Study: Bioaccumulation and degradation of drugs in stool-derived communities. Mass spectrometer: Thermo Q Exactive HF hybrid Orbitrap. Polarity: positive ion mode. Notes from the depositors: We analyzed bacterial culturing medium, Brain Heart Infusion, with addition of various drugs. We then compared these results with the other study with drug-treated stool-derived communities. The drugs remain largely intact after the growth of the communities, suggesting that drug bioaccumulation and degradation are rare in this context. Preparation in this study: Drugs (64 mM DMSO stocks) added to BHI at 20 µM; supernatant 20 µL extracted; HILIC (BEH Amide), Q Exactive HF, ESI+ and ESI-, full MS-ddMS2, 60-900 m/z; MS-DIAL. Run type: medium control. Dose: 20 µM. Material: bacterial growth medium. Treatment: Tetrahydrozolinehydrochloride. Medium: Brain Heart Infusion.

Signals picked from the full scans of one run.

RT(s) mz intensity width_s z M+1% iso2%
34 252.1231 5.4e6 3 - - -
34 126.4942 4.9e6 2 - - -
34 80.0250 8.7e7 1 - - -
34 135.4995 5.5e6 3 - - -
35 145.9857 5.1e6 4 - - -
35 254.9646 5.0e6 6 - - -
35 79.0216 5.3e9 4 1 3 6
35 120.0480 1.3e7 8 - - -
36 157.0352 8.3e8 6 1 4 9
36 144.9879 2.7e7 4 - - -
36 79.0216 5.2e9 3 1 3 6
37 80.0210 5.0e7 2 - - -
37 101.0035 5.4e6 4 - - -
37 256.9599 8.1e7 6 1 5 7
37 63.9982 2.8e7 7 - - -
37 61.0112 2.5e7 7 - - -
37 81.0258 1.6e7 2 - - -
37 158.0346 1.3e7 6 - - -
38 123.0555 8.0e7 4 1 6 -
38 81.0258 1.5e7 4 - - -
39 79.0216 5.5e9 5 - - -
40 273.9501 5.6e6 4 - - -
40 80.0250 9.6e7 3 - - -
40 110.0603 3.4e7 9 1 7 -
40 79.0262 1.7e7 6 - - -
40 183.1129 6.5e6 7 1 16 -
41 261.1234 2.1e7 3 1 16 -
41 79.0346 1.8e7 2 - - -
41 79.0099 7.8e6 2 - - -
42 126.0551 9.0e6 5 - - -
42 199.1078 8.4e6 4 - - -
42 169.0972 6.3e6 5 - - -
42 218.1387 5.5e6 5 - - -
42 167.0816 5.2e6 3 - - -
43 79.0217 1.4e9 1 - - -
43 80.0212 1.2e7 3 - - -
43 79.0217 1.5e9 4 1 2 -
43 86.0605 3.2e7 3 1 5 -
43 146.0813 2.2e7 3 1 8 -
43 155.0816 7.8e6 4 - - -
45 193.1701 8.4e6 6 1 12 -
46 79.0217 4.2e8 2 1 2 -
47 98.0604 6.8e6 4 1 5 -
47 182.9852 3.0e7 16 - - -
47 179.1544 1.5e7 6 1 12 -
47 314.2076 1.3e7 5 1 16 2
47 140.0707 9.1e6 8 1 8 -
47 141.9587 8.3e6 15 1 4 5
47 182.1289 6.5e6 8 1 9 -
48 110.0203 5.3e6 15 - - -
48 124.0871 5.8e6 9 - - -
48 213.1387 7.9e6 6 1 16 17
50 165.1388 2.4e7 6 1 10 -
50 191.1544 9.3e6 5 - - -
50 293.1133 8.0e6 4 - - -
51 185.0922 6.4e6 5 1 11 -
52 199.1231 1.4e7 5 1 13 -
52 157.0973 6.0e6 5 1 9 -
52 79.0217 1.3e8 2 - - -
52 228.1344 5.4e7 6 1 11 -
52 250.1164 7.5e6 4 1 10 -
52 298.0970 8.5e7 6 1 12 5
52 151.1230 3.1e7 7 1 9 -
52 211.1078 1.0e7 7 - - -
52 213.1235 5.4e6 11 - - -
55 185.1074 1.1e7 6 1 11 -
55 201.0842 7.9e6 6 - - -
55 262.1186 5.3e6 7 1 18 -
56 243.1341 8.4e6 6 1 13 -
56 132.1020 1.2e7 6 - - -
57 186.0762 6.1e6 6 - - -
57 183.0915 5.3e6 4 - - -
57 61.0402 5.2e6 5 - - -
58 201.1385 2.2e9 8 1 14 1
58 202.1362 1.6e7 7 1 15 -
58 220.1180 6.0e7 4 1 10 1
58 242.0999 6.8e6 4 1 11 -
58 132.1020 1.7e7 2 - - -
60 225.1234 1.2e7 9 - - -
60 88.1125 4.8e6 22 - - -
60 242.1499 6.5e7 10 1 9 -
60 199.1078 3.4e7 8 1 9 -
60 264.1319 1.2e7 9 - - -
61 411.2603 2.2e7 7 1 21 -
61 132.1020 2.2e7 9 - - -
61 175.1078 1.2e7 5 1 8 -
61 124.0871 7.3e6 12 - - -
61 86.0968 6.6e6 18 - - -
61 255.0063 5.5e6 5 1 10 10
61 330.2024 1.2e7 10 1 16 -
62 79.0217 6.5e7 6 - - -
62 185.0921 1.2e7 6 1 10 -
63 124.0395 3.6e7 5 1 6 -
64 214.1186 1.2e7 7 1 9 -
64 102.1280 1.1e7 22 1 7 -
64 427.2552 8.8e6 8 1 23 -
64 215.1390 5.1e6 8 1 14 -
65 227.1026 4.3e7 4 1 11 1
65 246.0908 4.9e6 8 - - -
65 140.0819 8.7e6 7 1 6 -
66 209.0921 8.3e6 8 1 11 -
66 150.0775 6.8e6 7 1 8 -
67 79.0217 5.4e7 4 - - -
67 88.1125 5.5e6 7 - - -
67 170.0812 2.0e7 8 - - -
67 195.1492 5.6e6 9 - - -
68 229.1184 5.0e6 6 1 12 3
69 212.1030 6.0e7 7 1 10 -
69 195.0765 2.2e7 7 1 9 -
69 158.0812 4.8e6 4 1 7 -
69 226.1187 1.6e7 8 1 13 -
69 178.1339 1.0e7 7 - - -
69 171.0765 6.3e6 4 1 9 -
71 245.0955 5.9e7 8 - - -
71 137.1074 3.6e7 6 - - -
71 184.1081 1.1e7 9 1 8 -
71 181.0972 8.5e6 8 - - -
71 124.0871 8.6e6 2 - - -
72 246.0990 5.8e6 8 1 8 4
73 137.1074 3.7e7 3 1 9 -
73 149.1074 9.4e6 6 1 9 -
73 88.1125 6.8e6 6 1 6 -
75 124.0871 9.2e6 5 - - -
76 79.0217 4.5e7 4 - - -
76 276.1344 3.9e7 9 1 15 1
76 228.1344 8.3e6 9 1 10 -
76 259.1078 4.8e6 8 1 9 -
77 147.0765 9.6e6 5 1 6 -
77 86.0605 9.4e6 5 1 5 -
77 206.1025 1.4e7 7 1 8 -
78 217.1337 5.6e6 10 1 14 -
79 183.1129 7.3e6 14 - - -
79 79.0217 3.5e7 5 - - -
80 118.0865 6.3e6 15 - - -
80 167.1180 5.2e6 10 1 10 -
82 123.0919 2.9e7 8 - - -
83 135.0918 8.2e6 7 1 9 -
83 118.0865 7.9e6 3 - - -
83 79.0217 3.2e7 4 - - -
83 227.1027 2.9e7 5 1 9 1
83 427.2554 6.4e6 7 1 21 3
85 234.0850 5.7e6 7 1 11 3
85 212.1030 6.6e7 8 - - -
86 79.0217 2.6e7 2 - - -
86 118.0865 6.1e6 3 - - -
87 158.0813 3.3e7 8 1 8 -
88 196.1697 2.0e7 118 - - -
88 213.1063 6.5e6 8 - - -
90 79.0217 2.9e7 4 - - -
92 184.0639 3.4e7 7 1 5 4
93 245.0956 3.6e7 8 1 10 4
93 124.0871 1.2e7 18 1 6 -
94 226.1187 1.3e7 7 1 10 1
94 88.1125 1.5e7 10 - - -
95 136.0618 1.5e8 2 - - -
95 109.0763 2.0e7 13 1 6 -
96 79.0217 2.8e7 1 - - -
97 137.0652 1.8e7 2 - - -
97 88.1125 6.8e6 3 - - -
98 79.0217 2.8e7 3 - - -
98 328.1868 9.0e6 6 1 15 -
98 136.0618 3.9e8 4 1 6 -
98 378.1885 1.2e7 3 1 18 2
98 137.0589 7.0e6 5 1 5 -
99 243.1340 6.3e7 5 1 12 1
99 485.2609 9.2e6 3 1 29 4
99 198.1853 8.1e6 101 - - -
99 222.1125 5.1e6 5 1 15 -
99 105.0702 3.5e7 4 1 8 -
99 122.0966 2.7e7 7 1 8 -
99 194.1652 9.3e6 6 1 12 -
99 153.1023 8.0e6 7 1 8 -
100 137.0458 6.3e7 1 - - -
101 272.1003 1.3e7 3 1 12 -
101 219.0799 1.4e7 5 1 8 5
101 124.0871 9.3e6 3 - - -
102 137.0458 1.9e8 4 1 5 -
102 79.0218 2.8e7 4 - - -
102 102.1280 1.5e7 9 - - -
102 404.1428 3.2e7 3 1 17 2
102 164.0820 3.1e7 4 1 8 -
102 206.1024 1.2e7 6 1 9 -
102 74.0969 5.9e6 5 - - -
103 200.1030 9.1e6 4 1 10 -
103 183.0765 5.7e6 5 1 10 -
103 67.0253 5.4e6 5 - - -
103 268.1041 4.7e8 5 1 10 1
103 250.1048 1.0e7 2 1 10 -
103 269.1013 5.1e6 5 - - -
104 114.0664 9.6e8 1 - - -
104 381.1631 5.3e6 4 - - -
104 223.1441 5.3e6 3 1 10 -
104 60.0450 5.3e6 5 - - -
105 114.0664 1.3e9 2 1 0 -
105 227.1251 3.0e8 4 1 9 -
105 115.0698 5.8e7 4 1 2 -
105 95.0607 1.6e7 4 1 5 -
105 115.0635 1.5e7 4 1 4 -
105 86.0968 8.7e6 3 - - -
105 228.1222 6.2e6 4 - - -
106 84.0812 9.3e6 2 - - -
106 117.0853 8.0e6 4 - - -
106 172.1194 6.2e6 4 - - -
106 99.0920 5.8e6 4 - - -
106 129.1024 1.3e7 4 1 7 -
106 86.0968 1.1e7 2 1 5 -
107 102.1281 1.6e7 12 1 6 22
107 104.0874 7.9e6 2 - - -
107 167.1179 5.1e6 5 - - -
108 113.1637 1.5e7 2 1 6 -
108 104.1124 6.8e6 5 - - -
109 113.1637 1.7e7 2 - - -
109 167.0928 8.2e6 5 1 10 -
109 104.1072 2.6e9 3 1 0 -
109 105.1106 1.5e8 4 1 3 -
110 214.0897 4.2e7 52 - - -
111 139.0866 5.2e6 7 - - -
111 124.0871 1.3e7 10 - - -
111 409.2446 6.7e6 4 1 24 -
112 88.1125 1.1e7 13 1 6 -
112 156.0768 4.8e6 3 1 6 -
112 194.1653 2.3e7 4 1 10 -
112 124.0871 1.5e7 6 1 6 2
112 140.0819 9.9e6 3 1 6 -
112 211.1191 8.6e6 3 1 8 -
112 153.1023 5.5e6 12 - - -
112 197.1285 5.0e6 3 1 11 -
114 166.0724 1.6e7 2 1 7 -
114 132.1020 1.1e7 17 - - -
114 602.2646 6.9e6 7 - - -
114 154.0724 1.4e7 3 1 6 -
114 277.1184 1.3e7 3 1 15 -
114 358.2701 1.0e7 3 1 19 3
114 314.1711 8.7e6 3 1 17 -
114 340.1869 6.7e6 6 1 17 -
114 88.0761 6.3e6 2 - - -
114 85.1326 2.5e7 1 1 4 -
114 292.1292 1.1e7 3 1 16 -
114 156.1132 6.5e6 3 1 7 -
115 279.1705 1.8e7 3 1 15 2
116 229.1184 7.9e7 4 1 11 1
116 457.2296 1.5e7 3 1 24 3
116 174.1125 9.0e6 4 1 7 -
117 121.0650 9.5e6 2 1 9 -
117 316.1293 2.2e7 2 - - -
117 376.2233 1.5e7 6 1 22 3
118 255.1704 1.5e7 4 1 14 -
118 183.1129 1.3e7 3 1 9 -
118 209.1286 1.0e7 3 1 11 -
118 112.0872 8.7e6 1 - - -
118 126.0664 5.7e6 2 - - -
119 194.1653 1.5e7 3 1 12 -
119 90.0917 4.9e6 2 - - -
119 74.0718 2.9e7 1 1 3 -
119 124.0871 7.3e6 4 - - -
119 130.0976 2.7e8 2 1 5 -
119 112.0872 2.8e7 2 1 5 -
119 70.0656 2.5e7 2 1 4 -
119 344.2546 1.5e7 5 1 17 2
119 289.1547 9.5e6 2 1 17 -
119 211.1442 8.8e6 4 1 12 -
120 251.1503 2.6e8 3 1 13 1
120 127.1231 1.8e7 2 1 8 -
120 496.2769 5.0e7 3 1 25 4
120 84.0812 8.2e6 3 - - -
121 237.1234 4.8e6 3 1 13 -
121 308.1717 2.0e7 2 1 13 1
121 317.1344 9.6e6 7 1 13 3
122 112.0508 4.6e7 2 1 5 -
122 180.1495 6.9e6 3 1 11 -
122 245.1860 1.6e8 3 1 13 1
122 74.0605 2.8e7 3 1 3 -
122 342.2388 1.1e7 7 1 19 -
122 356.2293 5.8e6 2 1 14 -
122 473.2762 3.0e7 2 1 28 4
123 265.1547 7.8e6 2 1 14 -
123 318.2176 6.2e6 2 1 19 -
124 285.1346 2.3e7 2 1 16 -
124 889.4819 1.3e7 4 1 54 15
124 237.1346 7.9e6 2 1 11 -
125 269.1068 1.5e7 2 1 12 4
125 308.1718 1.4e7 2 1 13 -
125 242.1136 7.5e6 2 1 10 -
125 636.3394 5.2e6 3 1 37 11
125 279.1705 2.7e7 2 1 15 1
125 261.0905 1.4e7 3 1 11 4
125 330.2389 8.8e6 3 1 15 -
126 318.1814 5.6e6 2 1 19 -
126 505.3024 1.2e7 2 1 27 -
126 263.1425 7.3e6 3 1 11 6
127 427.2918 2.4e7 3 1 23 3
127 137.0459 7.1e6 3 1 7 -
127 241.1547 6.1e6 2 1 14 -
127 235.1189 1.4e9 2 1 12 1
127 469.2309 9.4e6 2 1 28 -
127 661.4035 7.1e6 2 1 34 -
127 230.1135 4.9e6 3 - - -
127 237.1347 2.5e7 2 1 13 -
127 160.1333 1.9e7 3 1 8 -
127 236.1163 1.7e7 2 - - -
128 627.3504 3.3e7 3 1 35 8
128 328.2232 1.1e7 7 1 20 -
128 60.0565 4.8e6 3 - - -
129 270.1926 7.4e7 3 1 13 1
129 111.0444 2.4e7 2 1 6 -
129 116.0821 1.2e7 2 - - -
129 60.0562 1.7e7 2 - - -
129 79.0217 1.0e7 4 - - -
129 146.1176 9.4e6 3 1 8 -
130 491.2868 3.2e7 3 1 28 4
130 231.1126 1.4e7 2 1 15 -
130 79.0217 1.1e7 9 - - -
131 316.2232 5.3e6 4 1 21 -
131 242.1864 5.8e7 3 1 13 1
131 439.2917 1.9e7 5 1 26 4
131 362.2078 5.7e6 2 1 18 -
132 132.1020 1.0e7 8 - - -
132 152.0567 1.2e8 2 1 5 -
132 397.2084 5.6e7 2 1 18 3
132 558.3290 1.9e7 2 1 33 6
132 382.2199 7.0e6 2 1 14 3
132 627.3725 6.9e6 2 1 33 -
132 304.1768 3.2e7 2 1 16 -
132 288.1489 1.1e7 2 1 12 -
133 231.1704 1.1e8 4 1 11 1
133 530.2979 4.5e7 2 1 30 6
133 265.1548 1.5e7 2 1 14 -
134 300.1555 9.2e6 3 1 14 -
134 212.1030 2.2e7 2 1 9 -
134 256.1768 2.2e7 2 1 10 -
134 301.1296 9.5e6 2 1 17 -
135 192.0866 5.4e7 2 1 8 1
135 295.1652 5.1e6 2 1 19 -
135 217.0971 8.0e6 2 1 13 -
135 263.1425 5.9e6 4 1 12 -
136 254.1610 1.0e9 2 1 12 1
136 255.1584 1.2e7 2 - - -
136 195.1128 9.0e6 2 1 13 -
136 393.2232 8.8e6 4 1 18 -
136 63.5406 8.2e6 2 - - -
136 279.1374 5.1e6 2 1 14 -
136 209.1033 1.2e8 2 1 9 -
136 276.1707 1.2e7 2 1 19 -
136 63.5396 1.1e7 2 - - -
136 328.2232 2.7e7 3 1 17 -
136 229.0642 5.0e6 2 - - -
137 129.1024 2.6e7 2 1 7 -
137 366.1791 1.9e7 2 1 18 7
137 247.0593 6.8e6 2 - - -
137 205.0972 2.9e8 2 1 11 -
137 385.2447 1.3e8 2 1 19 2
137 188.0706 1.2e8 2 1 12 -
137 423.2006 8.0e7 2 1 20 7
137 243.0531 2.6e7 2 1 10 5
137 461.1565 1.4e7 2 1 18 15
137 118.0653 1.1e7 2 1 7 -
137 254.0538 6.3e6 3 - - -
137 461.2430 6.2e6 3 1 20 -
137 146.0601 4.8e6 2 - - -
138 166.0863 1.7e9 2 1 10 -
138 120.0810 4.9e8 2 1 8 -
138 103.0545 3.7e7 2 1 8 -
138 281.0090 1.6e7 2 1 11 18
138 131.0493 9.4e6 2 1 11 -
138 149.0598 8.0e6 2 - - -
138 293.1608 7.9e6 2 1 18 -
138 107.0494 7.0e6 2 - - -
138 167.0832 6.2e6 2 - - -
138 241.9981 7.0e7 2 1 11 12
138 445.0329 7.3e6 2 1 17 23
138 86.0968 5.9e7 1 - - -
138 228.1707 1.4e7 3 1 13 -
138 292.1171 1.1e7 2 - - -
138 325.9595 4.8e6 2 - - -
139 122.9247 1.4e7 2 - - -
139 208.0138 5.5e7 2 1 6 15
139 291.9751 7.2e6 2 - - -
139 377.0643 4.8e6 2 - - -
140 132.1020 2.1e9 3 1 0 -
140 86.0969 3.9e8 2 1 6 -
140 133.1054 1.4e8 3 1 3 -
140 263.1391 1.1e7 3 1 13 -
140 226.1552 1.1e8 4 1 12 1
141 320.1721 1.1e7 2 1 16 -
141 229.1549 2.1e8 2 1 12 1
141 267.1108 1.4e7 2 1 10 -
142 302.2076 6.0e6 3 1 18 -
142 86.0969 3.3e8 2 - - -
142 118.0856 1.3e8 2 - - -
142 195.0879 1.9e7 2 - - -
142 212.1032 7.8e6 2 - - -
142 132.0738 6.4e6 2 - - -
142 207.1420 6.1e6 2 - - -
142 340.1636 5.0e6 2 1 14 -
143 148.0969 1.6e7 2 - - -
143 322.0551 1.5e7 2 - - -
143 69.0704 1.2e7 2 - - -
143 284.0991 1.8e7 2 - - -
143 152.0568 6.3e6 2 - - -
143 343.2341 5.2e6 2 - - -
